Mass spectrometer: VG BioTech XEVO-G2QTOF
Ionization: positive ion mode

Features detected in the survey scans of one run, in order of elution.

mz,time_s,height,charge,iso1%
157.010,98,3.2e2,-,-
175.027,98,1.4e2,-,-
114.055,98,2.2e2,-,-
277.030,98,2.2e2,-,-
309.100,99,1.9e2,-,-
138.053,99,1.8e2,-,-
256.123,99,1.5e2,-,-
144.067,99,1.3e2,-,-
184.980,99,1.3e2,-,-
291.954,99,2.2e2,-,-
201.958,99,1.6e2,-,-
120.065,99,1.6e2,-,-
290.137,99,2.7e2,-,-
310.092,99,1.8e2,-,-
135.941,100,1.3e2,-,-
143.959,100,2.2e2,-,-
127.039,100,2.8e2,-,-
114.053,100,2.7e2,-,-
179.050,100,1.6e2,-,-
524.053,100,1.5e2,-,-
190.071,100,3.2e2,-,-
256.126,100,1.9e2,-,-
114.973,100,1.4e2,-,-
277.036,100,2.1e2,-,-
159.966,100,1.4e2,-,-
128.970,100,1.4e2,-,-
189.041,100,1.3e2,-,-
142.122,101,2.8e2,-,-
290.134,101,2.6e2,-,-
263.957,101,1.8e2,-,-
299.932,101,1.3e2,-,-
115.036,101,1.3e2,-,-
130.966,101,4.5e2,-,-
309.098,101,1.8e2,-,-
138.054,101,2.0e2,-,-
335.947,101,1.5e2,-,-
332.560,101,2.3e2,-,-
96.960,101,1.8e2,-,-
664.121,101,1.5e2,-,-
142.126,101,1.4e2,-,-
148.057,102,3.3e2,-,-
116.070,102,1.6e2,-,-
153.129,102,1.3e2,-,-
307.084,102,3.0e2,-,-
158.001,102,2.0e2,-,-
335.934,102,1.7e2,-,-
186.956,102,2.8e2,-,-
98.983,102,2.2e2,-,-
123.051,102,1.8e2,-,-
118.943,102,1.5e2,-,-
113.964,102,2.5e2,-,-
179.053,102,1.4e2,-,-
175.024,102,1.3e2,-,-
263.012,102,1.3e2,-,-
147.028,102,2.3e2,-,-
172.061,102,1.8e2,-,-
140.995,102,1.5e2,-,-
332.564,102,1.8e2,-,-
189.042,102,1.6e2,-,-
157.015,103,3.2e2,-,-
201.954,103,1.8e2,-,-
171.150,103,1.3e2,-,-
335.939,103,2.4e2,-,-
114.972,103,1.8e2,-,-
190.072,103,4.7e2,-,-
182.986,103,2.6e2,-,-
230.989,103,1.6e2,-,-
123.042,103,1.3e2,-,-
186.998,103,2.0e2,-,-
309.092,103,2.0e2,-,-
230.992,103,1.6e2,-,-
185.952,103,1.4e2,-,-
309.099,103,2.9e2,-,-
158.006,103,1.9e2,-,-
134.044,103,1.2e2,-,-
130.965,104,3.4e2,-,-
114.057,104,1.4e2,-,-
189.952,104,1.7e2,-,-
128.953,104,3.0e2,-,-
261.942,104,2.6e2,-,-
73.028,104,2.7e2,-,-
113.037,104,2.0e2,-,-
114.053,104,1.7e2,-,-
172.954,104,1.4e2,-,-
142.124,105,4.6e2,-,-
277.035,105,3.0e2,-,-
148.060,105,2.7e2,-,-
157.097,105,1.6e2,-,-
213.980,107,4.2e2,-,-
113.032,107,3.7e2,-,-
179.050,107,2.5e2,-,-
189.956,107,2.4e2,-,-
123.046,107,2.3e2,-,-
130.013,107,2.1e2,-,-
251.139,107,1.6e2,-,-
319.984,107,1.4e2,-,-
176.093,107,3.9e2,-,-
385.121,107,1.9e2,-,-
188.997,107,1.9e2,-,-
228.117,107,1.8e2,-,-
230.984,108,2.7e2,-,-
245.985,108,2.4e2,-,-
215.977,108,2.2e2,-,-
183.088,108,2.1e2,-,-
247.132,108,2.1e2,-,-
147.044,108,2.0e2,-,-
289.969,108,3.3e2,-,-
130.009,108,1.5e2,-,-
484.104,109,3.6e2,-,-
138.091,109,3.2e2,-,-
166.071,109,3.2e2,-,-
193.068,109,2.4e2,-,-
361.001,109,2.3e2,-,-
87.098,109,2.2e2,-,-
142.084,109,1.8e2,-,-
217.950,109,1.6e2,-,-
305.063,109,1.4e2,-,-
409.080,109,1.3e2,-,-
176.090,109,4.4e2,-,-
309.087,109,2.3e2,-,-
308.584,109,2.3e2,-,-
381.082,109,1.4e2,-,-
182.982,110,3.4e2,-,-
130.086,110,1.5e2,-,-
269.563,111,1.5e2,-,-
538.115,111,1.6e2,-,-
381.069,111,1.3e2,-,-
186.079,112,2.4e2,-,-
110.018,112,1.4e2,-,-
127.039,113,1.4e2,-,-
153.128,113,1.3e2,-,-
171.989,115,2.1e2,-,-
125.024,115,1.8e2,-,-
114.971,115,1.4e2,-,-
137.045,116,3.1e2,-,-
186.082,116,2.6e2,-,-
110.021,116,1.8e2,-,-
143.038,116,3.4e2,-,-
169.979,116,2.1e2,-,-
189.094,116,1.7e2,-,-
148.064,116,1.4e2,-,-
111.017,116,1.4e2,-,-
143.033,117,4.7e2,-,-
138.057,117,2.5e2,-,-
143.031,117,2.8e2,-,-
200.127,117,2.2e2,-,-
98.983,117,1.9e2,-,-
138.053,118,2.4e2,-,-
275.560,118,1.7e2,-,-
179.049,118,1.3e2,-,-
138.049,118,1.7e2,-,-
130.007,118,1.6e2,-,-
200.122,118,1.3e2,-,-
169.976,118,3.0e2,-,-
96.959,118,1.5e2,-,-
298.574,119,1.3e2,-,-
136.062,119,1.2e2,-,-
426.021,119,3.1e2,1,29
165.052,119,1.7e2,-,-
411.054,119,1.6e2,-,-
150.053,119,1.5e2,-,-
181.981,119,1.4e2,-,-
467.036,119,1.3e2,-,-
180.087,120,4.0e2,-,-
197.080,120,2.8e2,-,-
186.953,120,2.5e2,-,-
120.079,120,2.3e2,-,-
396.167,120,2.1e2,-,-
154.991,120,1.3e2,-,-
137.057,120,1.3e2,-,-
353.088,120,4.4e2,-,-
166.087,120,4.3e2,-,-
193.069,120,4.3e2,-,-
148.060,120,2.2e2,-,-
426.032,120,1.9e2,-,-
157.047,120,1.7e2,-,-
186.958,120,1.5e2,-,-
308.199,121,2.1e2,-,-
613.160,121,1.3e2,-,-
337.085,121,3.5e2,-,-
203.080,121,3.3e2,-,-
182.982,121,2.3e2,-,-
129.053,121,1.4e2,-,-
189.124,121,1.3e2,-,-
221.092,121,2.6e2,-,-
313.090,121,2.5e2,-,-
605.219,121,2.3e2,-,-
182.986,121,2.2e2,-,-
147.063,122,1.9e2,-,-
120.083,122,1.8e2,-,-
199.987,122,1.2e2,-,-
230.103,124,3.3e2,-,-
660.163,124,2.9e2,-,-
209.089,124,2.9e2,-,-
662.180,124,1.8e2,-,-
310.063,124,1.6e2,-,-
153.041,124,1.4e2,-,-
127.040,124,2.4e2,-,-
144.061,124,2.0e2,-,-
105.053,124,1.8e2,-,-
